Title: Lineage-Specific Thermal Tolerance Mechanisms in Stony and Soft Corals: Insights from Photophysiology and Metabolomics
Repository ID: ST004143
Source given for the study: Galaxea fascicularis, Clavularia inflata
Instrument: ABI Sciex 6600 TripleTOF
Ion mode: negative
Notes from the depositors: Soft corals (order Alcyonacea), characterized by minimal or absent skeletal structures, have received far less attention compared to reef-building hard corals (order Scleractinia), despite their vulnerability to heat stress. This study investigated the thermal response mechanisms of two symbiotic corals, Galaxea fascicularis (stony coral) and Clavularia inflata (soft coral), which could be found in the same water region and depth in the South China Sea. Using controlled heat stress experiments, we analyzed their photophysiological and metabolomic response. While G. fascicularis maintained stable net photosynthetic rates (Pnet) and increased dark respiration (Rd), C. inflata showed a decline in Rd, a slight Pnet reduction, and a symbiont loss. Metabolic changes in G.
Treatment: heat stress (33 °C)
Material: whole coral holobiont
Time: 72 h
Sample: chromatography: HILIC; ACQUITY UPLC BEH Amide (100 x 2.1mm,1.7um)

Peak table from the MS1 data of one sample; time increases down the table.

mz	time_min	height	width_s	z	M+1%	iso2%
112.040	1.89	7.0e5	40	-	-	-
233.119	1.89	6.5e5	9	-	-	-
208.063	1.89	6.4e5	9	-	-	-
545.253	1.90	9.6e6	6	1	35	23
613.287	1.90	7.4e6	5	1	32	-
292.913	1.90	6.8e6	19	-	-	-
818.592	1.90	6.5e6	13	1	47	27
229.196	1.90	4.7e6	7	1	16	-
534.329	1.90	4.5e6	7	1	25	-
112.999	1.90	2.9e6	98	-	-	-
513.308	1.90	1.8e6	5	-	-	-
574.289	1.90	1.8e6	7	-	-	-
1019.559	1.90	1.7e6	3	1	71	-
555.279	1.90	1.6e6	8	-	-	-
556.279	1.90	1.6e6	5	-	-	-
329.176	1.90	1.1e6	23	-	-	-
706.476	1.90	7.6e5	4	-	-	-
144.057	1.90	7.4e5	33	-	-	-
863.496	1.90	7.2e5	9	-	-	-
796.631	1.92	9.2e6	6	1	59	18
340.899	1.92	8.8e6	18	-	-	-
571.313	1.92	7.1e6	6	1	30	14
277.217	1.92	5.4e6	7	1	20	-
810.646	1.92	4.7e6	5	1	44	-
289.913	1.92	3.9e6	17	-	-	-
615.303	1.92	3.2e6	7	1	33	-
309.207	1.92	2.3e6	5	-	-	-
1021.573	1.92	1.8e6	5	1	76	-
409.273	1.92	1.6e6	6	-	-	-
289.181	1.92	1.2e6	10	-	-	-
699.496	1.92	8.6e5	13	-	-	-
523.257	1.92	8.3e5	15	-	-	-
337.239	1.93	5.0e6	4	-	-	-
365.197	1.93	4.1e6	10	-	-	-
307.192	1.93	3.3e6	9	1	24	-
845.612	1.93	2.7e6	10	1	59	-
251.202	1.93	1.9e6	9	-	-	-
86.001	1.93	1.4e6	9	-	-	-
692.458	1.93	1.2e6	7	-	-	-
706.348	1.93	9.8e5	3	-	-	-
385.133	1.93	8.8e5	3	-	-	-
319.155	1.93	7.8e5	8	-	-	-
868.536	1.93	6.6e5	7	-	-	-
294.911	1.94	6.6e6	17	-	-	-
292.068	1.94	4.3e6	7	-	-	-
291.911	1.94	4.0e6	16	-	-	-
886.627	1.94	3.5e6	7	1	62	-
319.228	1.94	2.1e6	4	-	-	-
226.030	1.94	1.9e6	8	-	-	-
84.009	1.94	1.1e6	41	-	-	-
181.052	1.94	1.0e6	88	-	-	-
138.031	1.94	9.4e5	32	-	-	-
212.956	1.94	9.1e5	15	-	-	-
260.942	1.94	7.8e5	13	-	-	-
487.292	1.94	7.6e5	3	-	-	-
99.020	1.95	9.3e6	59	-	-	-
678.444	1.95	9.2e6	7	1	43	10
152.986	1.95	8.4e6	7	-	-	-
300.076	1.95	5.1e6	6	-	-	-
103.004	1.95	4.8e6	11	-	-	-
86.958	1.95	1.7e6	6	-	-	-
251.052	1.95	1.7e6	10	-	-	-
259.171	1.95	1.6e6	11	-	-	-
602.552	1.95	1.4e6	5	-	-	-
221.067	1.95	1.3e6	6	-	-	-
804.577	1.95	1.2e6	9	-	-	-
147.031	1.95	1.2e6	28	-	-	-
209.082	1.95	1.1e6	7	-	-	-
241.160	1.95	1.1e6	3	-	-	-
825.621	1.95	1.1e6	5	-	-	-
842.637	1.95	1.0e6	4	-	-	-
169.016	1.95	9.5e5	49	-	-	-
204.052	1.95	9.5e5	6	-	-	-
825.576	1.95	8.8e5	4	-	-	-
73.029	1.95	7.8e5	29	-	-	-
181.016	1.95	7.3e5	3	-	-	-
132.032	1.95	6.7e5	9	-	-	-
183.067	1.95	6.5e5	11	-	-	-
95.952	1.96	6.6e6	8	-	-	-
224.033	1.96	6.3e6	7	-	-	-
337.899	1.96	5.0e6	18	-	-	-
243.176	1.96	3.5e6	3	-	-	-
101.024	1.96	3.4e6	7	-	-	-
182.037	1.96	2.1e6	7	-	-	-
231.062	1.96	1.7e6	6	-	-	-
80.965	1.96	1.2e6	7	-	-	-
872.614	1.96	1.1e6	5	-	-	-
87.070	1.96	9.7e5	4	-	-	-
366.200	1.96	9.1e5	18	-	-	-
694.223	1.96	9.0e5	3	-	-	-
282.077	1.96	7.9e5	7	-	-	-
93.046	1.96	6.8e5	10	-	-	-
126.020	1.96	6.8e5	5	-	-	-
637.429	1.97	9.4e6	7	1	37	-
136.991	1.97	4.2e6	7	-	-	-
209.118	1.97	2.2e6	5	-	-	-
300.087	1.97	2.1e6	9	-	-	-
452.305	1.97	1.3e6	9	-	-	-
232.042	1.97	1.1e6	9	-	-	-
266.082	1.97	1.0e6	5	-	-	-
